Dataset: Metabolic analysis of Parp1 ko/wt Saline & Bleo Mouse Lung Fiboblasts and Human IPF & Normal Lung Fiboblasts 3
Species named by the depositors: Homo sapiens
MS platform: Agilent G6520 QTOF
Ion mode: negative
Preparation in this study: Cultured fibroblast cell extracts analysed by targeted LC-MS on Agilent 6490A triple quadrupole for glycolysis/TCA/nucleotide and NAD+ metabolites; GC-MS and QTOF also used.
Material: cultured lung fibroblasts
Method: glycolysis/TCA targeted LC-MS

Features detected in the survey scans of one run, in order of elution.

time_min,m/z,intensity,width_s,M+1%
15.22,919.459,1.1e3,24,96
15.24,247.040,1.9e3,48,-
15.26,92.927,1.8e3,39,-
15.29,94.980,8.0e2,18,-
15.31,152.937,1.2e3,35,-
15.31,183.999,9.3e2,7,-
15.32,154.942,1.4e3,17,-
15.34,171.137,8.1e2,25,-
15.36,154.014,1.1e3,7,-
15.39,253.215,8.1e2,32,-
15.42,420.068,9.6e2,16,-
15.44,255.935,8.3e2,9,-
15.44,429.055,8.1e2,12,-
15.47,199.967,3.3e3,22,-
15.47,323.076,2.3e3,17,17
15.47,309.046,1.2e3,18,-
15.47,436.897,8.3e2,18,-
15.49,959.996,1.8e3,51,27
15.49,780.026,1.4e3,125,-
15.49,1042.034,1.0e3,14,-
15.51,142.018,2.4e3,20,-
15.51,660.960,1.3e3,13,-
15.52,203.066,2.6e3,13,-
15.52,644.986,1.7e3,12,-
15.52,219.977,1.6e3,13,-
15.52,362.965,1.2e3,12,-
15.52,298.999,1.0e3,11,-
15.52,555.918,1.0e3,14,-
15.52,121.031,9.2e2,4,-
15.52,629.011,9.1e2,12,-
15.52,464.093,9.1e2,11,-
15.52,343.088,8.8e2,13,-
15.52,171.101,8.1e2,39,-
15.52,787.023,8.1e2,8,-
15.52,225.052,7.8e2,9,-
15.54,466.012,3.0e3,12,-
15.54,623.003,2.7e3,9,-
15.54,608.051,2.4e3,10,-
15.54,237.987,2.2e3,16,-
15.54,360.970,2.1e3,17,-
15.54,215.940,1.9e3,20,-
15.54,624.021,1.9e3,10,-
15.54,467.031,1.6e3,17,-
15.54,177.968,1.5e3,19,-
15.54,557.914,8.0e2,12,-
15.54,541.942,8.0e2,14,-
15.56,320.090,3.3e3,12,-
15.56,161.993,2.9e3,18,-
15.56,497.958,1.7e3,12,-
15.56,255.073,1.5e3,17,-
15.56,786.001,1.5e3,7,-
15.56,483.006,1.3e3,9,-
15.56,638.979,1.2e3,9,-
15.56,539.944,1.2e3,15,-
15.56,467.087,9.4e2,6,-
15.56,451.111,8.3e2,13,-
15.56,764.024,8.2e2,9,-
15.56,771.047,8.1e2,6,-
15.57,1062.018,2.4e3,180,-
15.57,253.050,9.3e2,12,-
15.57,310.101,9.1e2,19,-
15.57,325.017,8.6e2,22,-
15.59,376.943,2.7e3,17,-
15.59,241.960,2.0e3,13,-
15.59,607.024,1.5e3,11,-
15.59,185.056,1.3e3,14,-
15.59,259.969,8.2e2,11,-
15.59,755.981,7.8e2,45,-
15.61,289.116,3.3e3,8,-
15.61,378.939,1.2e3,21,-
15.61,392.917,9.7e2,20,-
15.61,296.085,9.6e2,11,-
15.62,387.116,2.9e3,14,-
15.62,984.002,1.2e3,40,-
15.62,257.979,1.1e3,24,-
15.62,434.903,8.1e2,18,-
15.64,304.112,2.5e3,10,-
15.64,279.016,7.9e2,11,-
15.66,304.115,2.7e3,12,-
15.67,263.041,1.1e3,15,-
15.69,260.087,8.4e2,22,-
15.71,1005.961,8.8e2,11,-
15.72,861.402,1.2e3,17,131
15.77,862.403,1.2e3,18,-
15.79,92.927,1.4e3,27,-
15.79,623.346,9.7e2,14,41
15.81,171.040,2.0e3,11,-
15.81,211.034,1.1e3,7,-
15.81,171.098,1.0e3,19,-
15.81,595.316,8.7e2,14,42
15.81,982.287,8.4e2,11,-
15.82,1042.039,1.1e3,12,-
15.82,299.004,8.4e2,23,-
15.82,1010.021,8.0e2,55,-
15.84,645.449,1.5e3,24,-
15.84,621.329,1.1e3,13,-
15.86,145.013,1.7e3,36,-
15.86,673.478,1.6e3,33,-
15.86,258.038,1.2e3,13,-
15.87,99.008,1.2e3,32,-
15.89,134.894,1.5e3,29,-
15.89,249.039,1.3e3,15,-
15.89,671.463,1.0e3,25,-
15.91,436.076,2.4e3,29,-
15.91,449.363,9.7e2,15,-
15.92,226.996,2.4e3,38,-
15.92,239.034,1.8e3,12,-
15.92,199.966,9.2e2,11,-
15.92,213.942,8.1e2,7,-
15.92,674.483,7.8e2,26,-
15.94,455.084,1.8e3,37,-
15.94,827.985,1.2e3,172,-
15.94,124.006,9.3e2,46,-
15.94,136.891,7.8e2,24,-
15.96,723.496,1.0e3,36,-
15.96,695.463,9.3e2,25,-
15.96,435.249,7.8e2,7,-
15.97,142.021,1.0e3,14,-
15.97,447.347,9.8e2,14,40
15.99,409.234,1.7e3,13,22
15.99,598.094,8.6e2,10,-
16.01,582.120,1.3e3,10,-
16.01,445.329,8.0e2,14,-
16.02,560.138,2.9e3,13,-
16.02,279.566,1.2e3,13,-
16.04,228.993,9.6e2,30,-
16.04,437.350,8.6e2,14,-
16.06,647.462,1.2e3,33,-
16.06,393.239,1.0e3,9,-
16.07,431.227,8.5e2,15,-
16.07,171.135,8.0e2,18,-
16.09,1042.044,1.1e3,16,-
16.09,419.308,8.6e2,9,-
16.11,459.949,1.2e3,22,-
16.11,959.997,1.2e3,12,-
16.11,507.034,8.3e2,26,-
16.11,285.101,7.9e2,51,-
16.12,284.267,1.2e3,222,-
16.12,423.973,1.1e3,14,-
16.14,177.033,1.8e3,22,-
16.14,485.050,1.0e3,21,-
16.14,176.043,9.1e2,45,-
16.16,640.138,9.6e2,10,-
16.16,193.054,8.9e2,12,-
16.17,193.099,1.8e3,13,-
16.17,469.074,1.3e3,20,-
16.19,350.039,3.1e3,22,-
16.19,658.123,1.8e3,16,50
16.19,160.006,1.6e3,17,-
16.19,769.008,1.6e3,20,32
16.19,387.015,9.5e2,13,-
16.20,679.103,2.1e3,17,32
16.20,908.051,1.9e3,491,-
16.20,986.185,9.2e2,14,-
16.20,184.108,8.8e2,15,-
16.20,347.032,8.0e2,27,-
16.22,366.014,3.7e3,25,-
16.22,254.076,2.7e3,20,-
16.22,388.009,2.7e3,26,-
16.22,260.088,1.6e3,21,-
16.22,753.036,1.4e3,19,-
16.22,242.079,1.4e3,26,-
16.22,1024.143,1.3e3,16,-
16.22,984.015,9.7e2,7,-
16.22,755.033,9.4e2,19,-
16.22,153.064,9.3e2,9,-
16.24,197.056,1.2e3,22,-
16.24,167.046,9.0e2,13,-
16.25,228.098,2.5e3,17,-
16.25,288.066,2.4e3,20,-
16.25,1002.162,2.2e3,13,38
16.25,1018.135,1.4e3,16,43
16.25,227.200,1.1e3,39,-
16.25,784.982,8.2e2,22,-
16.27,380.009,9.0e2,24,-
16.27,155.081,8.7e2,19,-
16.27,153.068,8.5e2,7,-
16.27,964.208,8.5e2,11,-
16.27,179.047,8.1e2,10,-
16.29,689.070,3.2e3,18,33
16.29,179.044,9.3e2,8,-
16.29,181.059,8.9e2,20,-
16.29,638.140,8.0e2,14,-
16.30,711.051,3.2e3,19,32
16.30,381.990,1.9e3,24,-
16.30,697.077,1.1e3,17,-
16.30,318.075,1.1e3,30,-
16.30,238.081,1.1e3,22,-
16.30,727.024,9.8e2,22,-
16.30,670.339,9.0e2,13,-
16.32,423.968,1.1e3,22,-
16.32,771.007,1.1e3,21,-
16.32,227.200,9.5e2,130,-
16.32,439.944,8.6e2,30,-
16.34,417.963,2.7e3,25,15
16.34,959.985,1.5e3,26,-
16.34,145.060,1.1e3,25,-
16.35,477.917,1.3e3,30,-
16.35,475.920,1.3e3,32,-
16.35,459.945,1.2e3,27,-
16.39,785.981,1.2e3,10,62
16.39,261.061,9.7e2,26,-
16.39,142.997,8.1e2,5,-
16.40,461.941,1.2e3,33,-
16.44,311.220,3.5e3,14,28
16.44,247.040,3.0e3,60,-
16.47,176.985,1.9e3,23,-
16.49,309.201,9.1e2,13,-
16.49,124.006,8.4e2,12,-
16.50,145.015,8.0e2,22,-
16.52,285.206,3.2e3,12,-
16.52,227.202,9.8e2,24,-
16.54,283.190,2.6e3,14,-
16.54,959.987,1.4e3,21,-
16.54,143.043,1.1e3,10,-
16.54,143.000,8.9e2,8,-
16.54,181.007,7.9e2,12,-
16.55,281.171,8.2e2,7,-
16.57,249.030,1.7e3,13,-
16.57,152.938,1.2e3,29,-
16.59,241.216,1.4e3,140,-
16.62,257.175,3.3e3,14,23
16.62,92.928,1.1e3,31,-
16.62,785.971,9.5e2,11,-
16.62,271.186,9.3e2,11,-
16.62,269.175,8.6e2,10,-
16.64,203.065,1.2e3,13,-
16.64,255.159,1.2e3,12,-
16.65,154.945,2.1e3,84,-
16.65,204.911,1.0e3,24,-
16.65,253.217,8.5e2,8,-
16.67,171.100,1.1e3,32,-
16.67,233.077,1.0e3,11,-
16.67,121.030,8.0e2,43,-
16.69,274.110,1.2e3,11,-
16.69,232.920,9.2e2,22,-
16.69,285.097,9.2e2,29,-
16.69,176.044,9.0e2,31,-
16.69,230.914,8.6e2,20,-
16.70,272.086,1.6e3,11,-
16.70,132.938,1.2e3,40,-
16.70,189.055,1.2e3,6,-
16.70,130.082,9.9e2,11,-
16.72,130.050,2.8e3,11,-
16.72,188.056,2.4e3,11,-
16.74,267.125,1.0e3,13,-
16.74,285.100,8.9e2,24,-
16.74,301.158,8.9e2,13,-
16.74,403.987,8.2e2,12,-
16.75,187.097,3.6e3,13,-
16.77,156.994,2.4e3,10,-
16.77,1005.968,8.1e2,62,-
16.77,201.110,8.1e2,15,-
16.79,173.083,1.1e3,10,-
16.79,131.035,9.9e2,13,-
16.80,129.020,3.7e3,12,-
16.82,157.122,1.9e3,563,-
16.82,115.075,1.4e3,17,-
16.82,142.020,1.1e3,27,-
16.82,267.122,9.8e2,8,-
16.85,117.016,1.9e3,16,-
16.85,687.074,1.4e3,14,-
16.85,313.043,7.9e2,16,-
16.87,228.928,1.5e3,9,-
16.87,984.008,1.1e3,9,-
16.87,709.054,9.2e2,13,-
16.89,170.969,2.0e3,11,-
16.89,190.972,1.6e3,16,-
16.89,635.118,1.6e3,9,-
16.89,322.045,1.5e3,15,-
16.89,212.955,1.3e3,14,-
16.89,230.919,1.1e3,6,-
16.89,236.990,8.8e2,17,-
16.89,725.029,8.0e2,5,-
16.90,304.994,2.2e3,7,-
16.90,671.097,1.1e3,12,-
16.92,154.995,3.3e3,13,-
16.92,667.086,8.0e2,9,-
16.94,289.020,3.4e3,6,-
16.94,651.099,2.0e3,16,-
16.94,72.993,1.1e3,15,-
16.94,308.991,1.0e3,13,-
16.94,223.017,8.4e2,19,-
16.95,385.012,1.6e3,12,-
16.97,275.020,3.8e3,13,-
16.97,116.006,2.3e3,16,-
16.97,130.086,8.0e2,31,-
16.99,586.093,2.7e3,16,31
16.99,536.081,1.4e3,10,-
16.99,379.067,8.0e2,19,-
17.00,136.985,1.6e3,16,-
17.02,286.970,3.8e3,15,-
17.02,302.944,3.6e3,19,-
17.02,311.014,3.0e3,16,-
17.02,496.984,2.4e3,12,-
17.02,334.043,1.6e3,13,-
17.02,115.073,1.5e3,14,-
17.02,288.966,1.4e3,13,-
17.02,152.952,1.1e3,9,-
17.04,401.021,3.6e3,12,-
17.04,481.010,2.1e3,7,-
17.04,785.976,1.8e3,7,-
17.04,530.065,1.0e3,14,-
17.04,244.939,1.0e3,11,-
17.04,856.978,8.4e2,58,-
17.05,423.002,1.7e3,10,-
17.05,304.939,1.4e3,13,-
17.05,192.985,1.4e3,10,-
17.05,968.001,1.2e3,97,-
17.05,495.055,8.3e2,5,-
17.07,691.974,1.3e3,58,-
17.07,253.004,9.1e2,10,-
17.09,302.942,3.4e3,10,-
17.09,511.021,2.3e3,17,23
17.09,258.039,1.2e3,20,-
17.09,284.266,1.1e3,49,-
17.09,143.106,1.0e3,19,-
17.10,309.101,8.2e2,14,-
17.10,253.217,7.8e2,32,-
17.12,243.026,1.8e3,16,-
17.12,273.038,1.2e3,6,-
17.12,171.131,1.2e3,13,-
17.12,560.077,1.1e3,18,-
17.12,358.092,9.4e2,10,-
17.12,268.971,8.4e2,13,-
17.12,343.023,8.3e2,5,-
17.14,431.033,3.0e3,13,-
17.14,526.995,2.7e3,18,-
17.14,348.961,2.2e3,13,-
17.14,453.014,1.1e3,16,-
17.14,306.929,8.7e2,8,-
17.15,236.985,1.5e3,13,-
17.15,468.988,1.4e3,10,-
17.15,134.912,1.4e3,8,-
17.15,857.979,1.2e3,36,-
17.15,290.956,1.1e3,11,-
17.15,258.938,8.5e2,14,-
17.15,940.001,8.1e2,92,-
17.17,364.939,2.4e3,18,-
17.17,211.000,2.0e3,16,-
17.17,306.988,1.4e3,17,-
17.17,348.086,1.0e3,12,-
17.17,787.025,8.0e2,12,-
17.19,351.055,3.0e3,10,-
17.19,896.017,1.9e3,27,-
17.19,959.981,1.5e3,23,-
17.19,192.955,1.1e3,10,-
17.19,262.046,9.2e2,9,-
17.19,630.958,8.8e2,9,-
17.19,608.990,8.7e2,14,-
17.20,216.912,1.7e3,8,-
17.20,118.942,1.5e3,19,-
17.20,263.051,1.2e3,10,-
17.20,223.008,9.4e2,7,-
17.22,134.915,2.1e3,22,-
17.22,391.568,1.4e3,13,-
17.22,571.041,1.4e3,14,-
17.22,160.962,1.4e3,12,-
17.22,408.981,1.3e3,9,-
17.22,424.956,1.2e3,10,-
17.22,624.966,1.1e3,16,-
17.22,281.246,1.0e3,7,-
17.22,416.930,9.8e2,14,-
17.22,284.266,8.9e2,7,-
17.22,858.057,7.8e2,7,-
17.24,387.001,4.0e3,12,-
17.24,494.045,2.6e3,22,-
17.24,741.996,2.3e3,7,-
17.24,629.060,2.3e3,21,-
17.24,525.071,2.0e3,15,-
17.24,319.038,1.7e3,20,-
17.24,609.077,1.7e3,16,-
17.24,726.021,1.6e3,19,-
17.24,135.030,1.4e3,16,-
17.24,346.991,1.2e3,13,-
17.24,579.070,9.9e2,10,-
17.24,384.987,8.3e2,19,-
17.24,400.961,7.8e2,11,-
17.25,520.054,2.7e3,15,-
17.25,200.055,2.5e3,24,-
17.25,303.033,2.1e3,21,45
17.25,336.996,1.9e3,16,-
17.25,741.994,1.8e3,30,-
17.25,763.976,1.6e3,14,-
17.25,232.889,1.5e3,13,-
17.25,404.042,1.3e3,15,-
17.25,660.980,9.2e2,8,-
17.25,808.999,8.0e2,25,-
17.27,291.034,2.2e3,14,-
17.27,337.000,2.0e3,18,-
17.27,174.039,1.5e3,23,-
17.27,910.064,1.4e3,22,44
17.27,703.979,1.0e3,24,-
17.27,390.911,9.4e2,12,-
17.27,176.931,9.4e2,21,-
17.27,300.977,8.2e2,12,-
17.29,645.030,3.4e3,20,59
17.29,666.009,1.7e3,27,31
17.29,396.943,1.2e3,15,-
17.29,801.055,1.1e3,17,-
